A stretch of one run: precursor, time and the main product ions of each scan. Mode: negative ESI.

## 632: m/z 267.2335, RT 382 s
Mz = [267.2325]
abundance = [100]

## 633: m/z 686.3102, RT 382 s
Mz = [312.2877]
abundance = [100]

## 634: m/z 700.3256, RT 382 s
Mz = [311.9424,312.2914,313.2949,456.2726,476.2751,477.2784,516.2872,641.5803,642.5799,654.6103]
abundance = [11,100,22,12,16,14,20,33,16,10]

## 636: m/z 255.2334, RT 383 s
Mz = [255.2336]
abundance = [100]

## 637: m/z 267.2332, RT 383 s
Mz = [267.2323]
abundance = [100]

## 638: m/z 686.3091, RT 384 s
Mz = [312.2939,516.2891,641.5693]
abundance = [94,94,100]

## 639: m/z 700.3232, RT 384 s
Mz = [305.0019,312.2926,313.2950,437.2680,456.2753,476.2705,496.2838,516.2864,540.2766,641.5749,642.5782,654.6097]
abundance = [24,100,21,8,10,20,18,18,15,28,13,10]

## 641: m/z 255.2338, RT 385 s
Mz = [255.2326]
abundance = [100]

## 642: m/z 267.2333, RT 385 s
Mz = [267.2128,267.2346]
abundance = [23,100]

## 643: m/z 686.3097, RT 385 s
Mz = [126.9056,312.2925,313.2953]
abundance = [64,100,62]

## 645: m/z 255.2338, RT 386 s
Mz = [255.2329]
abundance = [100]

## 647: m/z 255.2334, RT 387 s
Mz = [255.2333]
abundance = [100]

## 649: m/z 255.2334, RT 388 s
Mz = [255.2332]
abundance = [100]

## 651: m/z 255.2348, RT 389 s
Mz = [255.2317]
abundance = [100]

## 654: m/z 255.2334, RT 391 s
Mz = [225.4685,255.2333]
abundance = [2,100]

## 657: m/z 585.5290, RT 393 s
Mz = [255.2331,256.2371]
abundance = [100,18]

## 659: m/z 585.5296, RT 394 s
Mz = [255.2338,256.2363]
abundance = [100,13]

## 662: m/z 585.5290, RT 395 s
Mz = [255.2336,256.2361]
abundance = [100,16]

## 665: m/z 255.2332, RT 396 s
Mz = [237.2207,255.2328]
abundance = [2,100]

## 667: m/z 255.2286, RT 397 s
Mz = [238.2260]
abundance = [100]

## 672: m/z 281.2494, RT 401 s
Mz = [180.9257,281.2484]
abundance = [18,100]

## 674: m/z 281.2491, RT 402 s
Mz = [281.2494]
abundance = [100]

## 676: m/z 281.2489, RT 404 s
Mz = [281.2484]
abundance = [100]

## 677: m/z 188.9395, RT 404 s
Mz = [126.9047]
abundance = [100]

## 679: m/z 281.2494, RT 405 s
Mz = [281.2483,281.2711]
abundance = [100,5]

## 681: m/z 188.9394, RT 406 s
Mz = [126.9045]
abundance = [100]

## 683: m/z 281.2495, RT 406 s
Mz = [281.2494]
abundance = [100]

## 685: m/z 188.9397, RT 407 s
Mz = [100.9923,126.9052,188.9403]
abundance = [16,100,17]

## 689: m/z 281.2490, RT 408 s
Mz = [281.1393,281.2498]
abundance = [7,100]

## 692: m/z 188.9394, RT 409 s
Mz = [126.9051]
abundance = [100]

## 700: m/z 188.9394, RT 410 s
Mz = [126.9049]
abundance = [100]

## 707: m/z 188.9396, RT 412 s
Mz = [126.9052,188.9421]
abundance = [100,31]

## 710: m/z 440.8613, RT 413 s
Mz = [188.9416,294.9044,312.9174,334.8947,357.4070,400.8679]
abundance = [12,33,20,100,10,13]

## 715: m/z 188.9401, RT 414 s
Mz = [126.9054,188.9396]
abundance = [100,29]

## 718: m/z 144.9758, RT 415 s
Mz = [144.9641]
abundance = [100]

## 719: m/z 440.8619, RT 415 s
Mz = [294.9021,312.9170,334.8978,367.8670,400.8652]
abundance = [41,15,100,10,27]

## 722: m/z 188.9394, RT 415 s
Mz = [126.9055]
abundance = [100]

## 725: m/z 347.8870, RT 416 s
Mz = [188.9403,312.9144]
abundance = [88,100]

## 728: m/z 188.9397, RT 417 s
Mz = [126.9046,188.9382]
abundance = [100,12]

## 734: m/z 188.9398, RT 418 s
Mz = [126.9057,188.9398]
abundance = [100,37]

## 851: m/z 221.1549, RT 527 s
Mz = [220.1471,221.1532]
abundance = [65,100]

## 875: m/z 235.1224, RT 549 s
Mz = [177.0921,235.1218]
abundance = [100,76]

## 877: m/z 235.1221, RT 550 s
Mz = [177.0919,217.0879,235.1206]
abundance = [100,93,69]

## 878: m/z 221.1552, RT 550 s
Mz = [182.9205,221.1568]
abundance = [84,100]

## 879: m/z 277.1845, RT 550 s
Mz = [277.1850]
abundance = [100]

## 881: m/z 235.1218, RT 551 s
Mz = [177.0924,207.1397,235.1199]
abundance = [82,38,100]

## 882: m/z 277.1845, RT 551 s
Mz = [277.1757,277.1883]
abundance = [87,100]

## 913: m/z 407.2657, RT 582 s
Mz = [389.2561,389.2795,390.2559,391.2659,407.2649]
abundance = [100,13,45,11,44]

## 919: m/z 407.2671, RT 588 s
Mz = [126.9037,389.2542,390.2564,407.2656]
abundance = [6,100,27,44]

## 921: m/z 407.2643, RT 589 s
Mz = [152.9698,326.2431,388.9263,389.2556,390.2548,391.2580,407.2665]
abundance = [6,6,6,100,33,9,36]

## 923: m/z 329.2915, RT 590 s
Mz = [246.8940,311.2791,312.2788,313.2566,314.2543,329.2889]
abundance = [5,11,5,19,4,100]

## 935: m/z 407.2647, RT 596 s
Mz = [389.2557,390.2593,391.2635,407.2641]
abundance = [100,36,12,53]

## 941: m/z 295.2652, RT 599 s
Mz = [188.9405,295.2659]
abundance = [21,100]

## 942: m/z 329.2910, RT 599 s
Mz = [188.9384,269.2508,283.2693,311.2781,313.2589,314.2614,329.2890]
abundance = [3,2,3,8,13,3,100]

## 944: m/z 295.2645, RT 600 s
Mz = [188.9390,295.2635]
abundance = [15,100]

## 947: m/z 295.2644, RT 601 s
Mz = [188.9370,295.2657]
abundance = [15,100]

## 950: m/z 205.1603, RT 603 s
Mz = [205.1604]
abundance = [100]

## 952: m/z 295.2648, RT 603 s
Mz = [295.2666]
abundance = [100]

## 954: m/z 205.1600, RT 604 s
Mz = [189.1267,205.1607]
abundance = [3,100]

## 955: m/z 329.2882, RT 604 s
Mz = [299.9347,311.2796,313.2553,314.2610,329.2899]
abundance = [3,7,12,4,100]

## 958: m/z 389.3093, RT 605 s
Mz = [329.2897,346.1906]
abundance = [100,74]

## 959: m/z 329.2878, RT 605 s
Mz = [103.0201,282.8615,283.2636,311.2787,312.2791,313.2562,329.2881]
abundance = [3,3,5,8,5,10,100]

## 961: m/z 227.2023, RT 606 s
Mz = [227.2004]
abundance = [100]

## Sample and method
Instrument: Bruker timsTOF
Run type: blank
This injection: fractiontype: no; material: Gametophyte of algae; site: no
Project: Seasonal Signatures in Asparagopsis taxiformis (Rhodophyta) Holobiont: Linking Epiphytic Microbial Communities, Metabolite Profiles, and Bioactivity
